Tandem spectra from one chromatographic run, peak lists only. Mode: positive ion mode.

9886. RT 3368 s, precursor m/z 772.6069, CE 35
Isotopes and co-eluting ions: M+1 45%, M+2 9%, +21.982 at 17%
255.1151   12
313.3868   100
340.1125   9
385.3212   8
444.7504   11
463.3397   10
464.3890   8
469.4586   9
477.4663   11
487.6688   11
491.4178   16
493.4335   46
494.2874   10
496.5860   12
497.6624   9
515.5668   19
561.4487   14
575.3459   41
577.3013   8
592.3630   27
593.3416   45
621.4081   10
644.9714   10
658.1800   11
669.6027   24
695.8078   14
705.2674   14
718.9656   9
724.0523   18
727.5554   13
729.7828   9
737.0325   27
754.5370   53
755.3275   21
760.3286   28
761.5156   11

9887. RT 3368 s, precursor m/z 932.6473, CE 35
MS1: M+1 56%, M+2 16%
261.1259   12
287.6875   9
291.0365   7
315.3727   8
337.1379   21
391.4415   10
448.9642   17
463.1694   7
485.3185   15
493.4906   7
547.5422   19
573.5966   71
575.3829   10
591.4374   100
655.3616   13
673.2808   10
679.3851   14
681.5538   12
695.6057   7
707.4111   10
742.6026   7
801.4144   11
808.0516   11
809.5574   10
813.6531   10
845.7839   6
858.7842   8
865.5783   11
869.8213   7
871.7702   20
872.8054   12
874.3032   11
883.9587   11
886.0228   17
914.4517   61
915.2157   8

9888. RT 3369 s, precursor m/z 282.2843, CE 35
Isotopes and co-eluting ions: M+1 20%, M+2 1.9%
94.9995   6
97.0715   4
109.0925   6
111.0831   4
114.1089   5
121.0732   5
125.0647   7
134.0801   28
135.0746   11
137.1665   5
139.1407   5
142.1894   4
149.1130   10
151.1425   7
153.0872   5
156.1731   6
163.0872   9
165.1995   4
167.1418   4
170.1542   9
177.1669   5
198.2379   8
210.0889   5
211.2014   9
212.2301   5
247.2695   100
264.7122   20

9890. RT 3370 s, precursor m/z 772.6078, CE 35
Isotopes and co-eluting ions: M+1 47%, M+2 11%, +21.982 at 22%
263.2115   4
313.3145   100
331.1275   3
337.2926   49
575.4746   51
592.1215   20
593.2066   66
737.3714   10
753.6122   6
754.6453   9
755.4440   4

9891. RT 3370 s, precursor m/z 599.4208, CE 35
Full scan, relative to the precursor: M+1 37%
203.2428   3
207.0766   4
221.1360   25
237.0412   3
247.1823   3
277.1639   4
287.2883   3
299.2059   5
359.4310   3
373.2800   5
391.4279   7
415.4556   4
419.4052   4
425.3597   5
441.4434   7
489.4123   4
493.3873   7
507.3470   100
563.4293   10
581.3539   55
582.2737   3

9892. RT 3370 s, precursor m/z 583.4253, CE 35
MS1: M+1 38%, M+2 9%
181.1147   6
207.2126   9
209.2408   6
221.1195   7
237.0792   7
247.2755   11
263.2462   6
275.2423   10
277.3082   9
287.3204   7
289.1767   6
309.2896   7
313.3584   6
343.3182   7
345.4036   8
357.3889   9
359.2224   6
369.3879   10
375.1320   7
377.2868   12
385.4105   10
391.2404   6
411.4011   6
415.3799   13
425.2801   12
430.9735   7
443.2023   8
445.2351   33
465.4795   6
477.2573   9
481.4841   8
490.7432   9
491.4211   83
507.3234   6
547.2846   11
565.3277   100

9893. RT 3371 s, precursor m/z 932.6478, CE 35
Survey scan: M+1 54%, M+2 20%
285.3203   8
396.3509   10
467.3012   8
481.3795   6
489.4051   7
517.7422   19
558.5095   14
563.5950   6
573.4346   91
575.5078   7
591.6132   100
604.4675   5
607.4354   5
614.0589   6
634.9214   7
654.3602   5
681.4874   23
682.5204   5
687.8794   5
711.6513   5
714.8704   7
723.7997   9
735.4468   8
753.3588   10
759.2126   10
837.4577   14
840.6437   6
869.1526   5
869.8258   9
873.4927   16
900.5211   10
902.9136   8
905.0895   8
913.5498   22
914.5486   28
915.6066   28

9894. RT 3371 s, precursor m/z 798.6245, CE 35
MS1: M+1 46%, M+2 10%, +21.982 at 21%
303.2106   9
337.3278   17
339.3908   12
347.3695   5
365.2117   8
381.3509   6
406.8997   7
469.4749   9
475.5175   10
492.2886   10
495.3425   36
517.0978   6
519.2621   36
520.3055   100
521.4149   18
541.5197   6
545.4590   63
548.3543   8
587.3181   15
594.4547   8
601.2332   37
601.8553   27
619.3680   72
640.1491   6
665.3636   7
677.3349   6
710.4275   5
736.8115   5
738.3135   5
739.3959   8
762.6585   13
763.3397   26
767.3709   7
778.8286   6
780.2715   23
781.3345   17

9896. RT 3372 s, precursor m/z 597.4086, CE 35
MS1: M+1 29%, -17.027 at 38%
203.2234   4
207.1881   4
221.1719   24
235.2187   4
247.2075   4
277.2359   4
285.3474   3
286.3450   3
287.2573   4
292.9690   4
295.1454   4
299.3304   5
364.3879   6
365.2886   3
371.3890   3
377.2565   5
389.3145   3
391.3542   9
415.3915   4
427.4565   5
429.1849   3
441.3481   6
493.3384   6
505.3939   5
507.3476   100
508.3618   22
563.3576   9
564.3964   3
567.2335   3
579.3749   5
580.5500   16
581.3635   47
582.4209   17

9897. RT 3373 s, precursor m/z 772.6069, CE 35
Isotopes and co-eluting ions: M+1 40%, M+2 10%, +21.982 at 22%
259.9982   7
313.2382   100
337.2913   51
341.0737   8
356.9340   9
370.7747   8
386.3313   10
397.1955   9
424.9062   12
488.3577   8
489.3400   11
490.7606   12
492.4333   15
493.5037   56
494.3791   17
503.5447   10
506.4280   9
516.5480   7
520.3221   15
521.0785   12
522.5510   14
575.4443   17
587.5313   10
592.2339   27
593.2530   48
630.8276   8
637.4104   20
693.5312   13
704.6224   11
710.6824   17
712.5949   12
714.4954   13
729.5291   14
744.5480   15
754.1560   45
755.2142   90

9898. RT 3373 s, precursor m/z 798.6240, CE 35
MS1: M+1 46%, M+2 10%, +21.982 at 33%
329.1347   6
337.2617   6
339.3496   17
349.4331   8
387.4494   6
435.1719   7
491.3639   17
492.5113   9
495.3605   50
503.4907   9
506.8770   9
507.5936   6
520.4721   89
521.3158   33
535.2889   9
545.4711   70
546.3842   9
548.4495   6
575.1347   10
586.8499   7
587.5821   13
599.4802   6
601.4224   100
619.4067   93
635.4333   7
636.4606   14
637.8202   18
699.4221   9
711.5123   6
713.5200   7
739.0605   8
739.6692   12
748.6994   10
762.8558   10
780.1314   51
780.9457   29

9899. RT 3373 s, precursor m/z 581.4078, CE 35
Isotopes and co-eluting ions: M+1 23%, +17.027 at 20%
209.2082   7
211.1453   4
221.1820   10
225.2535   4
235.2577   6
237.0801   4
247.2731   9
261.2123   5
273.2093   5
275.1506   5
287.3162   6
291.2994   4
311.0236   4
359.3903   5
364.3510   7
375.3273   8
377.2005   6
387.4233   4
397.0297   6
399.3005   5
403.3484   7
415.3074   11
425.1782   9
443.3410   7
445.3030   21
461.4469   4
477.3069   8
483.3073   4
491.3503   48
507.5694   7
525.4360   8
527.4066   8
537.3395   4
541.3472   4
547.3987   7
565.3475   100

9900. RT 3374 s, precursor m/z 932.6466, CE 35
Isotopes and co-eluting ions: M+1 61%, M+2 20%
337.3533   36
393.0411   10
428.3355   8
445.0638   7
500.4817   7
520.6894   8
532.4674   9
545.3510   22
572.6105   15
573.5645   84
585.8802   10
591.2451   100
601.5806   14
619.2200   18
635.5360   8
653.7358   11
654.4533   9
663.6593   14
683.3752   10
699.6353   9
717.2285   12
735.4955   10
760.0869   13
785.6897   8
841.5474   13
845.4114   15
847.3184   9
851.5016   19
859.3555   10
865.1096   29
872.5319   17
876.2479   8
882.4500   8
897.5781   9
913.5276   20
914.6440   9

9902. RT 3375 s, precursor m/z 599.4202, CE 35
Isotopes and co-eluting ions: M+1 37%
203.1440   4
207.2306   3
209.2363   4
221.1772   21
247.2186   3
277.1584   3
287.2295   3
364.4506   4
377.3582   4
391.4334   6
415.3228   3
441.3457   7
493.3075   5
507.3672   100
508.3134   19
549.1212   5
563.3421   9
579.4650   3
580.6041   10
581.3490   39
582.3939   15

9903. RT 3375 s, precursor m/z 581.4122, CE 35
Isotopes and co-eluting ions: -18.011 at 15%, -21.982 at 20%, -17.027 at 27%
181.1034   6
208.9446   6
221.1620   10
223.1206   4
235.2156   5
247.2190   7
261.2451   4
263.0843   6
265.2404   7
275.2325   6
299.2138   6
311.2579   5
343.2751   6
351.2471   4
363.3632   6
364.3535   9
375.2878   6
377.3657   8
385.3616   7
389.2587   5
397.4261   6
403.2788   5
415.2925   7
425.3895   9
429.4916   5
443.1555   6
445.3027   18
475.3561   4
477.2095   9
481.3723   4
491.4881   50
527.5503   4
534.1313   5
541.5093   10
547.4265   9
565.3758   100

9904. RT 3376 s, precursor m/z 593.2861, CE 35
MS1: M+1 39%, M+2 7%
533.3432   100
534.2895   28
565.3243   3

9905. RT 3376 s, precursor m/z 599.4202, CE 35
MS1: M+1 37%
221.0699   19
222.1282   7
287.2607   3
364.3130   3
365.3890   5
373.2473   3
378.3790   4
391.3307   7
392.3668   5
416.2708   4
442.3578   5
490.4237   3
494.5005   4
507.4514   40
508.4325   100
520.4143   8
564.4795   10
581.5003   14
582.3360   48
583.2510   4

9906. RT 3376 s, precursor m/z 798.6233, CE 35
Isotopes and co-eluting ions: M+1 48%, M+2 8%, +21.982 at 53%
257.1683   11
299.2837   8
325.6519   7
337.3070   18
435.2365   10
489.2463   9
492.5950   17
495.4252   40
506.2509   8
515.6630   8
519.3021   86
520.2881   89
521.3954   48
545.4333   100
549.0283   8
587.5843   20
601.5318   65
604.3868   13
614.7227   15
618.5892   17
619.4814   94
649.3109   15
657.2738   14
671.4861   9
694.6500   8
698.0172   9
726.5644   9
731.3019   30
748.9826   12
753.9317   11
755.0362   22
755.8511   12
763.1351   19
767.5940   7
780.4120   69
781.3058   16

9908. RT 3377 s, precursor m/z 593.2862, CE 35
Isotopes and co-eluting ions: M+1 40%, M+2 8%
533.3694   100
534.3442   30
535.2821   4
565.3197   4

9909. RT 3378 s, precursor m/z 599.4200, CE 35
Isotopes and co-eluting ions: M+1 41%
207.1335   3
221.2238   19
364.1919   4
377.2167   4
391.3195   8
415.3129   4
441.3687   10
493.2844   5
507.4390   100
563.3849   6
581.3705   36

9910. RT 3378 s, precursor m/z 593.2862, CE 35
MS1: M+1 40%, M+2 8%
533.4766   43
534.3062   100
535.3697   18
566.3263   3
576.3680   3

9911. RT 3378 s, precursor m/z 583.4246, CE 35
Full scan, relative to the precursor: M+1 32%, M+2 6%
209.2052   13
221.0719   14
223.1327   4
237.0496   4
246.9940   8
261.1453   5
277.1153   7
285.3381   5
287.2154   5
331.3855   5
357.3865   5
363.3300   7
364.4089   6
365.4478   5
369.3205   6
377.3879   9
385.2610   13
391.4088   5
397.2291   10
415.3976   13
425.1889   5
443.3615   8
445.2621   17
463.4791   5
477.2906   7
483.3006   5
491.3486   52
507.4916   6
509.4412   5
523.4120   5
525.3167   6
527.3488   4
534.2330   8
541.4166   8
547.5635   5
565.4244   100

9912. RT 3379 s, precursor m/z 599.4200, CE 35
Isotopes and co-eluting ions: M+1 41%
183.2301   3
207.1245   3
209.1828   4
221.1090   21
222.1461   10
299.3077   4
302.1516   4
311.3349   3
352.2528   4
365.2366   3
378.3541   4
390.4080   3
391.2389   4
392.4216   7
441.3121   5
442.4671   7
444.3976   3
493.1293   4
507.3233   40
508.3686   100
520.3331   6
546.3636   3
551.2878   3
564.4364   10
581.4799   22
582.4053   41

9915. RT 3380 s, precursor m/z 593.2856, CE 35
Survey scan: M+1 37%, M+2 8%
533.3216   100
534.3336   91
535.3170   12
565.2664   4

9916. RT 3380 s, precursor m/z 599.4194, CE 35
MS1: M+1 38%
221.2389   18
299.2396   3
364.3141   4
377.2020   5
391.4142   5
415.4608   4
441.4379   10
493.3112   4
507.3105   100
563.4070   9
581.4241   36

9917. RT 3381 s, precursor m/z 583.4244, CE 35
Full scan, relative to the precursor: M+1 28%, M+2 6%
201.1323   6
207.2115   5
209.2148   6
221.2178   10
235.2085   6
261.1753   8
289.1784   5
299.1569   5
305.1598   7
351.4187   6
364.4418   6
365.2952   6
369.3588   6
373.2634   6
377.1844   11
385.4315   7
397.3051   6
403.4460   5
411.3409   6
415.3565   15
425.3472   6
429.3394   5
443.4034   10
445.4519   12
477.4147   7
483.3467   6
491.3170   67
507.3819   9
509.3230   8
525.3403   7
527.4738   6
534.3002   5
541.4069   8
547.4330   9
551.2789   6
565.4073   100

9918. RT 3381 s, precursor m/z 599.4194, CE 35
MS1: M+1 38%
203.0385   3
204.2267   4
207.0173   5
211.2580   3
221.0803   24
222.1653   9
227.1707   3
273.3404   3
275.1763   4
287.3044   5
299.1674   4
325.3616   4
352.2393   7
360.2868   4
365.2207   6
377.6530   4
379.2863   3
391.3976   5
392.4023   4
416.2642   5
441.5409   5
442.4236   5
454.5068   4
494.2027   8
507.5084   44
508.3751   100
520.4490   8
546.4755   5
551.2919   4
564.4016   13
581.7004   13
582.4271   47
583.2567   3

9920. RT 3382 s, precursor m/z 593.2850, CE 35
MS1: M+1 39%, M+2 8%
533.3471   100
534.3129   35
535.3867   4

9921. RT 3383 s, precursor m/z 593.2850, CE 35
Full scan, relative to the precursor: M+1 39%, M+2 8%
533.3314   70
534.3087   100
535.3237   13
565.3262   3
566.2628   3

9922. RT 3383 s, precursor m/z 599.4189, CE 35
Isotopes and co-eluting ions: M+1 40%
221.0868   19
299.3058   3
364.2885   4
377.2839   5
391.3582   5
415.3997   4
441.4629   7
493.2375   5
507.3571   100
563.3841   9
581.3267   35

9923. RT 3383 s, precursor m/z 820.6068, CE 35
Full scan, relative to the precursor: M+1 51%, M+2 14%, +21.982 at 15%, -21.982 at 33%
283.2338   3
337.3104   65
339.3520   4
361.3451   5
387.3896   3
433.3611   4
495.2988   5
505.1698   4
506.7273   3
543.5349   4
549.3984   17
554.3718   4
609.5806   7
623.2801   13
641.5546   100
654.4801   6
664.6220   4
695.4792   3
743.7175   7
753.3498   15
761.6303   4
771.4813   11
785.4098   8
793.5475   4
801.6780   5
802.5184   13
803.2353   5

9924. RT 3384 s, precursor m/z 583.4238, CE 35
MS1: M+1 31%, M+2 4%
221.2828   13
261.2433   8
273.2620   9
275.1602   7
285.2083   6
287.2682   6
299.3502   9
301.2730   6
311.3137   6
331.2698   6
359.4429   8
363.4238   7
364.3442   6
365.3740   9
369.3889   7
375.3013   8
377.1444   9
391.3491   12
397.3598   14
415.3668   30
417.2704   6
425.2871   8
427.3677   8
430.4987   7
431.4713   8
443.4467   13
445.3558   17
477.3475   11
483.2795   11
491.4628   47
507.3439   14
525.3562   11
527.3909   6
541.4372   11
547.4639   11
565.4846   100

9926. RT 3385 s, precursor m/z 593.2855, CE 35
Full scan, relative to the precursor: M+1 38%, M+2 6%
533.3047   100
534.3244   37
535.3235   4
565.2538   3

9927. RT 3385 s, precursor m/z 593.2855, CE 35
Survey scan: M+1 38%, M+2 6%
533.4072   90
534.2886   100
535.2773   13
565.3279   4
566.3251   3

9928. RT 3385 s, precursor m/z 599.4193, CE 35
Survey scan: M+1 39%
209.1302   4
221.1633   20
364.2456   3
377.2772   4
391.3266   6
401.3016   3
415.4681   3
441.3824   10
493.4379   5
506.8245   6
507.4977   100
543.3401   3
563.3317   9
581.3488   37

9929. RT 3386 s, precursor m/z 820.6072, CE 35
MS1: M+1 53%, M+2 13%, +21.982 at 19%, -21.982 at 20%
337.3942   53
492.9543   4
495.3809   10
503.5139   3
515.4155   3
549.2919   9
563.1357   4
595.8611   4
609.0284   5
613.3459   4
623.4968   17
627.3884   4
633.5961   5
641.5122   100
679.8967   3
699.3141   4
720.5192   3
725.5366   3
732.5547   3
753.9257   3
774.9876   5
785.4380   16
789.0423   5
802.7125   12
803.3337   10

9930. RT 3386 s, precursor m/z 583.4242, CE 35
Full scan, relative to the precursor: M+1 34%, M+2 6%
195.1758   6
207.1741   9
211.1466   6
221.1422   17
247.1428   6
261.2920   11
286.9912   7
305.3383   7
311.2753   8
359.2629   8
364.2922   6
365.3258   13
375.3142   9
377.3307   12
379.4566   7
385.3318   11
387.2949   6
397.2719   7
405.4483   7
415.3733   19
429.3280   12
431.4402   7
443.2284   6
445.4674   10
465.4609   7
477.4163   7
481.5286   7
483.2874   13
491.4814   56
507.4551   8
525.4018   10
527.2388   9
541.4519   15
547.3571   14
564.9205   13
565.5663   100

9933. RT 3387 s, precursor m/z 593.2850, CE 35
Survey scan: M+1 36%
533.5104   46
534.3488   100
535.2845   16

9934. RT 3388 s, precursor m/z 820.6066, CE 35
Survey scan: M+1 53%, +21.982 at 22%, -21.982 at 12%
287.3005   4
337.3303   50
361.1946   9
377.1483   3
495.4063   8
549.3797   15
613.6552   5
623.4794   23
640.9333   5
641.5397   100
739.5613   4
749.6585   4
753.3536   8
759.9296   4
762.0128   3
767.4572   4
771.0215   7
771.6335   6
785.1667   33
789.7290   4
801.4879   9
802.5346   15
803.5273   6

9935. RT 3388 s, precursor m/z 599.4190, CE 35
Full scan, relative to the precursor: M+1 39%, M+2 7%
221.2250   16
364.2628   4
377.3532   5
391.4012   5
415.3928   3
441.3538   7
493.3963   4
507.3412   100
563.3402   8
581.4325   33

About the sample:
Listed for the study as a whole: Physcomitrium patens, blank sample
Acquired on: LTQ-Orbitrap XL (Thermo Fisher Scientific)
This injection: organism: Physcomitrium patens; tissue: gametophore; strain: Gransden
Title: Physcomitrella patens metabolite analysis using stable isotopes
